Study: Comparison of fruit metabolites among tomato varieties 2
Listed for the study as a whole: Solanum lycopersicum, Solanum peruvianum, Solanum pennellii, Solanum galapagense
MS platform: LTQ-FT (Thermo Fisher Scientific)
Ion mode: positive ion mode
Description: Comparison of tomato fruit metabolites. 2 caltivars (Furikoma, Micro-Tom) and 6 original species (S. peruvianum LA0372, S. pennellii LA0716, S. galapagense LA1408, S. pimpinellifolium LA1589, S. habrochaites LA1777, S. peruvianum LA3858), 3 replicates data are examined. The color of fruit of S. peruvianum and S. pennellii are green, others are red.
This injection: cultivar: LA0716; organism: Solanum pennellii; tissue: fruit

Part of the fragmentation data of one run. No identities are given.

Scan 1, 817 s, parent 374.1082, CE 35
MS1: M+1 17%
124.013[0.095]
180.140[0.071]
198.093[1.000]

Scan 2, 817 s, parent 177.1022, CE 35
160.104[1.000]

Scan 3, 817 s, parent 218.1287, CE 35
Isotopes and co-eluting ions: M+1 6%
129.105[0.087]
156.046[0.111]
158.201[0.337]
165.134[0.106]
172.022[0.164]
176.089[0.161]
176.926[0.162]
179.067[0.662]
183.184[0.253]
186.036[0.840]
188.056[1.000]
195.019[0.610]
200.116[0.293]
209.005[0.872]

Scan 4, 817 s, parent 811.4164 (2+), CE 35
666.395[0.113]
680.238[0.461]
680.972[0.161]
722.796[0.115]
723.519[0.058]
736.795[1.000]
737.515[0.197]
788.486[0.230]
793.958[0.093]
1066.449[0.059]
1164.460[0.091]
1165.462[0.172]
1166.554[0.060]
1222.537[0.090]

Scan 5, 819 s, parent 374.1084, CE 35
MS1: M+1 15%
124.086[0.106]
180.173[0.077]
198.076[1.000]

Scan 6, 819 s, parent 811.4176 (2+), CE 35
666.246[0.093]
680.236[0.362]
680.981[0.124]
722.831[0.090]
736.915[1.000]
737.939[0.057]
788.293[0.105]
788.997[0.081]
793.436[0.059]
1066.430[0.063]
1164.491[0.061]
1165.472[0.140]
1166.490[0.048]
1222.578[0.057]

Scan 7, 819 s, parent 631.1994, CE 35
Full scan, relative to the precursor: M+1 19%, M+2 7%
307.226[0.359]
469.098[1.000]

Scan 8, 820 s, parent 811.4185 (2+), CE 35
666.149[0.077]
666.969[0.049]
680.209[0.361]
680.898[0.134]
722.978[0.101]
736.911[1.000]
788.446[0.176]
793.851[0.090]
802.152[0.054]
1066.392[0.051]
1164.583[0.076]
1165.598[0.130]
1166.476[0.053]
1222.510[0.056]

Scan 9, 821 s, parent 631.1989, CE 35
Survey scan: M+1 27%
305.023[0.046]
307.167[0.335]
469.092[1.000]
570.791[0.096]
613.241[0.067]

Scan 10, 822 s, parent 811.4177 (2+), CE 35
666.153[0.138]
680.208[0.427]
680.913[0.219]
722.782[0.098]
723.519[0.060]
736.767[1.000]
737.454[0.346]
788.514[0.236]
794.023[0.068]
1066.471[0.072]
1164.465[0.080]
1165.486[0.198]
1166.526[0.069]
1222.561[0.081]

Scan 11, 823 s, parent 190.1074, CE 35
144.133[1.000]

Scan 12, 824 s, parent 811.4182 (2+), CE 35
666.167[0.119]
680.173[0.495]
680.936[0.168]
722.776[0.118]
728.233[0.054]
736.777[1.000]
737.483[0.353]
788.587[0.216]
794.207[0.070]
1066.472[0.072]
1164.478[0.077]
1165.481[0.176]
1166.462[0.056]
1222.664[0.059]

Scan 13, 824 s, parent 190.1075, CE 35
144.130[1.000]

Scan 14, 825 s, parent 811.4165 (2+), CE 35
666.104[0.139]
680.210[0.507]
681.041[0.148]
722.814[0.121]
728.077[0.063]
736.805[1.000]
737.525[0.224]
788.580[0.186]
793.630[0.114]
1066.492[0.090]
1164.431[0.060]
1165.489[0.160]
1166.535[0.058]
1222.533[0.077]

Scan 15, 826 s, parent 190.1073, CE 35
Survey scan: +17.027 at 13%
144.132[1.000]

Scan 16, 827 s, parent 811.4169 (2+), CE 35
666.205[0.119]
680.239[0.484]
681.064[0.161]
722.773[0.149]
728.069[0.069]
736.778[1.000]
737.585[0.325]
788.522[0.262]
793.698[0.094]
1066.381[0.067]
1164.494[0.069]
1165.450[0.158]
1166.522[0.079]
1222.547[0.088]

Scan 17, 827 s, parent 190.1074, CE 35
144.091[1.000]

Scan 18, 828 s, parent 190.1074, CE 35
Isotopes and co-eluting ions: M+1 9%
144.100[1.000]

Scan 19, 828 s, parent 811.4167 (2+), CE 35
666.262[0.122]
680.237[0.529]
680.971[0.161]
722.945[0.178]
728.013[0.059]
736.786[1.000]
737.557[0.326]
788.533[0.269]
793.806[0.099]
1066.477[0.077]
1164.400[0.068]
1165.490[0.199]
1166.507[0.052]
1222.507[0.078]

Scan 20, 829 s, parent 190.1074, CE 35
144.151[1.000]

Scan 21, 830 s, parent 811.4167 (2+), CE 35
666.251[0.140]
680.239[0.545]
681.076[0.182]
722.871[0.155]
728.182[0.082]
736.777[1.000]
737.478[0.431]
788.565[0.278]
793.874[0.161]
1066.431[0.091]
1164.528[0.079]
1165.549[0.234]
1166.489[0.074]
1222.497[0.091]

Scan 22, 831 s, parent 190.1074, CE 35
144.120[1.000]

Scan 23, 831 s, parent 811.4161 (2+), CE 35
666.243[0.110]
666.947[0.067]
680.196[0.495]
680.953[0.221]
722.791[0.124]
736.756[1.000]
737.468[0.374]
788.536[0.226]
794.015[0.087]
1066.454[0.071]
1164.574[0.097]
1165.491[0.202]
1166.463[0.070]
1222.550[0.076]

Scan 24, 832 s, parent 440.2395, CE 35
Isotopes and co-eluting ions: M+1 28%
245.111[0.821]
246.188[0.066]
277.962[0.076]
327.054[0.083]
335.066[0.089]
359.191[0.195]
360.673[0.064]
361.937[0.082]
386.157[0.062]
390.883[0.063]
422.083[0.267]
422.935[0.121]
430.737[0.290]
431.493[1.000]

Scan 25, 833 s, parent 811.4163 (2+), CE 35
666.199[0.102]
666.878[0.048]
680.208[0.351]
680.929[0.113]
722.934[0.115]
728.205[0.051]
736.924[1.000]
788.674[0.160]
793.902[0.072]
1066.485[0.062]
1164.525[0.065]
1165.550[0.161]
1166.538[0.057]
1222.528[0.054]

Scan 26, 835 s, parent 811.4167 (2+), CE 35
666.266[0.100]
679.767[0.093]
680.545[0.439]
722.915[0.140]
728.168[0.067]
736.897[1.000]
788.289[0.146]
789.046[0.075]
793.638[0.092]
1066.469[0.064]
1164.641[0.079]
1165.579[0.121]
1166.637[0.052]
1222.452[0.065]

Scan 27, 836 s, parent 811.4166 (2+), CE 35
666.407[0.123]
680.257[0.330]
680.998[0.092]
722.778[0.101]
728.098[0.042]
736.910[1.000]
788.502[0.194]
793.761[0.068]
1066.440[0.048]
1164.621[0.077]
1165.556[0.154]
1166.541[0.046]
1222.468[0.058]

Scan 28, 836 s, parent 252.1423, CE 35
115.117[0.056]
164.086[0.053]
193.217[0.076]
207.217[0.081]
235.098[1.000]

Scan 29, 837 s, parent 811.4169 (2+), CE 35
666.163[0.105]
680.259[0.432]
680.994[0.137]
722.836[0.102]
736.924[1.000]
788.336[0.160]
788.980[0.041]
793.551[0.087]
1066.524[0.063]
1164.658[0.083]
1165.533[0.127]
1166.491[0.048]
1222.583[0.059]

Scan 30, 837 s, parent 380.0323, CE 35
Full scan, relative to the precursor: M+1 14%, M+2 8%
311.911[1.000]

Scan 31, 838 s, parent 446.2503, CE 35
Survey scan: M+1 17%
266.210[0.142]
284.223[1.000]

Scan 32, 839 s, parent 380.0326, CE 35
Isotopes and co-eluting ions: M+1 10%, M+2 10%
311.947[1.000]

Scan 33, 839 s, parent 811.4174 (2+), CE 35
666.186[0.132]
680.218[0.515]
680.939[0.132]
723.028[0.136]
728.043[0.060]
736.310[0.227]
736.986[1.000]
788.266[0.193]
788.875[0.064]
793.660[0.109]
1066.519[0.071]
1164.498[0.113]
1165.528[0.160]
1222.565[0.077]

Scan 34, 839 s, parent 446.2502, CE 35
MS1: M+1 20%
266.215[0.136]
284.157[1.000]

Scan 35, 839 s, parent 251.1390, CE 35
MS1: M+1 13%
163.101[0.085]
192.100[0.076]
234.121[1.000]

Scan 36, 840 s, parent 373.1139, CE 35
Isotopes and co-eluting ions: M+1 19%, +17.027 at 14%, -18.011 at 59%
211.102[0.308]
281.083[0.144]
293.234[0.279]
307.220[0.216]
318.367[0.114]
329.168[0.117]
335.744[0.556]
343.719[0.134]
355.064[1.000]
356.368[0.149]
358.934[0.116]
361.829[0.245]
363.883[0.834]
364.810[0.381]

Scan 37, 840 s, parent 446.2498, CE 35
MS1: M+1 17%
266.288[0.132]
284.213[1.000]

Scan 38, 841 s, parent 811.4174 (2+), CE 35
666.517[0.117]
680.256[0.453]
680.993[0.128]
722.948[0.146]
728.506[0.057]
736.927[1.000]
788.349[0.173]
789.123[0.066]
793.714[0.093]
1066.450[0.055]
1164.467[0.068]
1165.478[0.156]
1166.606[0.067]
1222.508[0.071]

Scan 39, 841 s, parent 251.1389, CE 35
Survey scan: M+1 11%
163.093[0.093]
192.170[0.081]
234.096[1.000]

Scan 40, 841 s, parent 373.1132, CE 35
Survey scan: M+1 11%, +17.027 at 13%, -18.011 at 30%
211.110[0.254]
271.017[0.139]
289.196[0.172]
307.233[0.117]
316.377[0.158]
320.968[0.277]
335.923[0.381]
343.726[0.177]
351.329[0.234]
355.182[1.000]
356.115[0.115]
361.155[0.235]
362.971[0.111]
363.910[0.281]

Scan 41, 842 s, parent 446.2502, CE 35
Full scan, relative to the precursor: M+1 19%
266.220[0.131]
284.197[1.000]

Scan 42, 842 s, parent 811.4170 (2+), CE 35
666.143[0.161]
680.240[0.546]
680.996[0.158]
722.966[0.183]
736.794[1.000]
737.486[0.335]
788.383[0.178]
789.035[0.085]
793.716[0.093]
1066.433[0.085]
1164.478[0.081]
1165.476[0.182]
1166.499[0.074]
1222.553[0.072]

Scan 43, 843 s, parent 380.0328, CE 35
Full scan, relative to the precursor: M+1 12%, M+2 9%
311.932[1.000]

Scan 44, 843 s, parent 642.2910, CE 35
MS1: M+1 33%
597.287[0.303]
624.264[1.000]

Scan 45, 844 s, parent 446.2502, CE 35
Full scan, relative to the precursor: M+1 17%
266.306[0.137]
284.204[1.000]

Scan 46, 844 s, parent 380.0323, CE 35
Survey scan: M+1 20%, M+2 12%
311.931[1.000]

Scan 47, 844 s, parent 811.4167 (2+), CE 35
666.191[0.153]
679.791[0.123]
680.487[0.516]
722.938[0.151]
728.154[0.069]
736.421[0.256]
737.028[1.000]
737.891[0.068]
788.557[0.213]
793.625[0.088]
802.151[0.067]
1066.490[0.078]
1164.501[0.098]
1165.476[0.174]

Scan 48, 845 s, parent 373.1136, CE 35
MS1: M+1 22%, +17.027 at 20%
119.988[0.086]
156.954[0.080]
192.887[0.098]
262.956[0.087]
300.095[0.087]
304.351[0.085]
317.728[0.094]
320.950[0.103]
327.358[0.099]
335.933[0.178]
351.797[0.201]
355.147[1.000]
364.070[0.327]
364.797[0.204]

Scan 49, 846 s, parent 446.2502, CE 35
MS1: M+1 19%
142.116[0.048]
266.173[0.157]
284.176[1.000]

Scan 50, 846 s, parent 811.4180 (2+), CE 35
666.146[0.120]
680.204[0.519]
680.937[0.153]
723.085[0.130]
736.721[1.000]
737.447[0.285]
788.266[0.139]
789.004[0.065]
793.966[0.082]
1066.496[0.069]
1164.521[0.096]
1165.530[0.162]
1166.576[0.056]
1222.518[0.082]

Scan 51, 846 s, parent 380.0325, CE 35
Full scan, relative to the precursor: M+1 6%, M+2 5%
311.942[1.000]

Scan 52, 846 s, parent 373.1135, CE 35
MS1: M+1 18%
157.016[0.190]
202.142[0.125]
211.247[0.179]
217.096[0.134]
293.187[0.184]
300.234[0.127]
320.895[0.109]
335.856[0.194]
342.132[0.253]
355.146[1.000]
355.899[0.112]
361.348[0.286]
363.726[0.185]
365.236[0.209]

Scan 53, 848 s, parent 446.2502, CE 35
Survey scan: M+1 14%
142.126[0.045]
266.208[0.145]
284.155[1.000]

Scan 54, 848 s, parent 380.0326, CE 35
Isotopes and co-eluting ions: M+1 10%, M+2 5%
311.925[1.000]

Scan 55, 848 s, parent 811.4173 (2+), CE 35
666.362[0.167]
679.889[0.135]
680.532[0.509]
722.934[0.177]
728.304[0.052]
736.317[0.127]
736.999[1.000]
788.472[0.231]
793.272[0.064]
794.030[0.085]
1066.472[0.069]
1164.468[0.063]
1165.518[0.192]
1222.544[0.061]

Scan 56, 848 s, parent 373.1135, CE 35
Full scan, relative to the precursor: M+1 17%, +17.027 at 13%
129.056[0.161]
293.194[0.118]
299.344[0.365]
312.024[0.117]
342.151[0.239]
342.932[0.202]
347.180[0.165]
352.859[0.364]
355.000[1.000]
355.719[0.188]
360.740[0.212]
362.288[0.290]
363.821[0.555]
364.700[0.643]

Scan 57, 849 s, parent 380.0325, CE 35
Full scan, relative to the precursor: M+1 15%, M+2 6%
311.928[1.000]

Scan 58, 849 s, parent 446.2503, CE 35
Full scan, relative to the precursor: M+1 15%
142.107[0.043]
266.168[0.147]
284.235[1.000]

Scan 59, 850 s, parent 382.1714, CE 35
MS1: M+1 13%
220.116[1.000]
313.965[0.338]

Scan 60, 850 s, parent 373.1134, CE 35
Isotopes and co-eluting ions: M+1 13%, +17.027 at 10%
129.159[0.095]
211.114[0.199]
246.014[0.090]
254.226[0.108]
299.363[0.340]
310.984[0.088]
313.217[0.135]
314.041[0.094]
321.214[0.095]
335.055[0.258]
337.253[0.097]
355.333[1.000]
356.105[0.126]
364.656[0.539]

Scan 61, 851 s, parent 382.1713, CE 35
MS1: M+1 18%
220.091[1.000]
313.323[0.040]
314.023[0.252]

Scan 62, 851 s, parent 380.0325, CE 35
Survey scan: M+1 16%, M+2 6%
311.921[1.000]

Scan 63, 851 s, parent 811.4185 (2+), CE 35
666.352[0.161]
680.192[0.462]
680.997[0.188]
722.797[0.114]
728.094[0.062]
736.771[1.000]
737.474[0.350]
788.310[0.205]
788.997[0.090]
793.442[0.066]
1066.475[0.093]
1164.516[0.084]
1165.478[0.181]
1222.492[0.081]

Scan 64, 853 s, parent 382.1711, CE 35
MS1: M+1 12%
202.195[0.042]
220.126[1.000]
313.993[0.474]

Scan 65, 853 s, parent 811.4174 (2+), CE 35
666.169[0.116]
680.278[0.404]
681.012[0.077]
722.814[0.107]
736.919[1.000]
737.881[0.053]
788.535[0.183]
793.598[0.075]
802.149[0.065]
1066.452[0.073]
1164.479[0.061]
1165.536[0.159]
1166.498[0.050]
1222.610[0.074]

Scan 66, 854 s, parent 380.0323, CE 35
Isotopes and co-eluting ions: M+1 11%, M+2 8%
311.910[1.000]

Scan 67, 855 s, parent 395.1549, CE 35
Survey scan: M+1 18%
203.159[0.177]
215.048[0.126]
233.240[0.148]
265.202[0.128]
266.230[0.114]
351.233[0.180]
354.428[0.135]
358.822[0.320]
363.273[0.198]
365.405[0.635]
366.974[0.250]
377.367[0.765]
378.858[1.000]
385.881[1.000]

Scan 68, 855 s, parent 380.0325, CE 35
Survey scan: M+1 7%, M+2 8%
311.877[1.000]

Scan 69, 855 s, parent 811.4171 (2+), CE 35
666.201[0.137]
680.207[0.542]
680.964[0.146]
722.800[0.127]
723.528[0.053]
736.775[1.000]
737.440[0.316]
788.514[0.242]
793.737[0.097]
1066.454[0.084]
1164.499[0.076]
1165.501[0.196]
1166.488[0.062]
1222.519[0.080]

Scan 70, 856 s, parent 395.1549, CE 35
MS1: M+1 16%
215.163[0.231]
266.138[0.118]
313.770[0.159]
323.058[0.105]
330.920[0.089]
338.880[0.098]
349.199[0.133]
354.204[0.281]
370.722[0.088]
371.979[0.261]
377.232[0.387]
383.329[1.000]
385.753[0.102]
386.359[0.149]

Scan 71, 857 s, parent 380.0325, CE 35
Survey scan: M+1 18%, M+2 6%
311.912[1.000]

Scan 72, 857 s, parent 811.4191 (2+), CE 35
666.281[0.128]
680.229[0.443]
680.954[0.147]
722.758[0.094]
728.204[0.078]
736.735[1.000]
737.477[0.355]
788.533[0.200]
793.676[0.084]
1066.461[0.068]
1164.499[0.066]
1165.532[0.171]
1166.486[0.053]
1222.566[0.067]

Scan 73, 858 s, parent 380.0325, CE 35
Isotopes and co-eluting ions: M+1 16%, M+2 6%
311.898[1.000]

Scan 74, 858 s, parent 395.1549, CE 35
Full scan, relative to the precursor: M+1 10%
127.101[0.078]
233.027[0.114]
265.076[0.052]
266.070[0.072]
313.698[0.094]
338.198[0.051]
361.744[0.067]
363.180[0.062]
365.775[0.421]
371.688[0.095]
377.264[0.351]
379.149[0.225]
383.471[1.000]
385.817[0.146]

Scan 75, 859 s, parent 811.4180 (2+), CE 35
665.962[0.057]
666.624[0.109]
680.257[0.535]
680.982[0.175]
722.862[0.132]
728.198[0.077]
736.756[1.000]
737.578[0.361]
788.529[0.219]
793.593[0.097]
1066.486[0.102]
1164.532[0.092]
1165.572[0.197]
1222.506[0.082]

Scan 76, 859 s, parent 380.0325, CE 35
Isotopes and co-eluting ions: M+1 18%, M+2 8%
311.962[1.000]

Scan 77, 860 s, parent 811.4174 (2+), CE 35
666.220[0.107]
679.916[0.107]
680.544[0.406]
723.008[0.132]
728.205[0.049]
736.928[1.000]
737.890[0.053]
788.476[0.188]
793.576[0.070]
1066.582[0.054]
1164.465[0.056]
1165.493[0.159]
1166.507[0.043]
1222.518[0.065]

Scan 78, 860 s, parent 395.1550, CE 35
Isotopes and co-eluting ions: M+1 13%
179.086[0.150]
232.971[0.217]
265.078[0.153]
266.135[0.356]
323.165[0.152]
334.989[0.111]
359.026[0.214]
363.224[0.170]
374.675[0.121]
377.187[1.000]
381.838[0.237]
383.146[0.678]
383.893[0.179]
386.081[0.656]

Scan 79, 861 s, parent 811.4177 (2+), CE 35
666.352[0.187]
680.248[0.535]
680.983[0.183]
722.956[0.148]
736.781[1.000]
737.487[0.367]
788.332[0.164]
789.072[0.073]
794.085[0.081]
1066.543[0.081]
1164.577[0.079]
1165.513[0.212]
1166.578[0.071]
1222.513[0.080]

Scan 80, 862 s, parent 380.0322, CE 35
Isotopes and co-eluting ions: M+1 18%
311.931[1.000]

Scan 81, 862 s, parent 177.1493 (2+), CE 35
129.117[0.083]
131.162[0.219]
131.903[0.086]
133.179[0.097]
135.215[0.125]
140.966[0.270]
145.111[0.196]
147.123[0.134]
149.112[0.548]
154.049[0.715]
159.110[0.827]
160.075[0.237]
168.069[1.000]
168.927[0.170]

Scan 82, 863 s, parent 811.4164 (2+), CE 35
666.167[0.123]
680.220[0.515]
680.953[0.144]
723.021[0.147]
736.703[1.000]
737.418[0.393]
788.345[0.173]
789.142[0.064]
794.086[0.067]
1066.529[0.074]
1164.451[0.085]
1165.517[0.181]
1166.507[0.069]
1222.595[0.100]

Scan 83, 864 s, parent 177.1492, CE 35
109.074[0.117]
129.011[0.083]
133.080[0.162]
134.969[0.174]
135.956[0.114]
140.963[0.333]
145.096[0.389]
147.020[0.087]
148.982[0.636]
154.133[0.402]
159.077[1.000]
160.088[0.373]
161.970[0.040]
168.083[0.744]

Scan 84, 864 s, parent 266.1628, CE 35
222.137[0.271]
257.733[1.000]

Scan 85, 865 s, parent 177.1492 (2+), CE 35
121.187[0.162]
131.121[0.227]
133.036[0.201]
135.107[0.252]
136.127[0.114]
141.152[0.232]
145.190[0.133]
147.185[0.185]
149.176[1.000]
154.013[0.654]
159.163[0.952]
160.031[0.194]
168.039[0.872]
168.802[0.444]

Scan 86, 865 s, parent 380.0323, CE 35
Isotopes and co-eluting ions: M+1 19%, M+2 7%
311.971[1.000]

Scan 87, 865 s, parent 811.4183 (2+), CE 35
666.171[0.130]
679.923[0.177]
680.590[0.456]
722.942[0.163]
736.780[1.000]
737.505[0.367]
788.358[0.196]
789.066[0.073]
794.223[0.056]
1066.482[0.074]
1164.491[0.082]
1165.472[0.164]
1166.594[0.061]
1222.531[0.077]

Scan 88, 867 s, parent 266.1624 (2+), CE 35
184.203[0.047]
222.122[0.585]
223.128[0.056]
257.782[1.000]
310.245[0.487]
311.333[0.063]
367.307[0.043]

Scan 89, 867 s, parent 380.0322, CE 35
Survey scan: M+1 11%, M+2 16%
311.971[1.000]

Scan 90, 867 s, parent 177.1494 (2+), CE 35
109.137[0.282]
120.309[0.055]
131.133[0.293]
132.223[0.051]
135.058[0.330]
135.956[0.114]
141.167[0.075]
145.027[0.460]
149.091[0.273]
154.198[0.174]
159.128[0.499]
160.346[0.084]
168.109[1.000]
309.647[0.100]

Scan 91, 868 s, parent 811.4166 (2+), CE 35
666.196[0.077]
680.229[0.349]
680.992[0.115]
722.814[0.089]
728.085[0.076]
736.930[1.000]
737.942[0.060]
788.551[0.205]
793.997[0.059]
802.217[0.047]
1066.476[0.051]
1164.440[0.077]
1165.467[0.149]
1222.580[0.067]
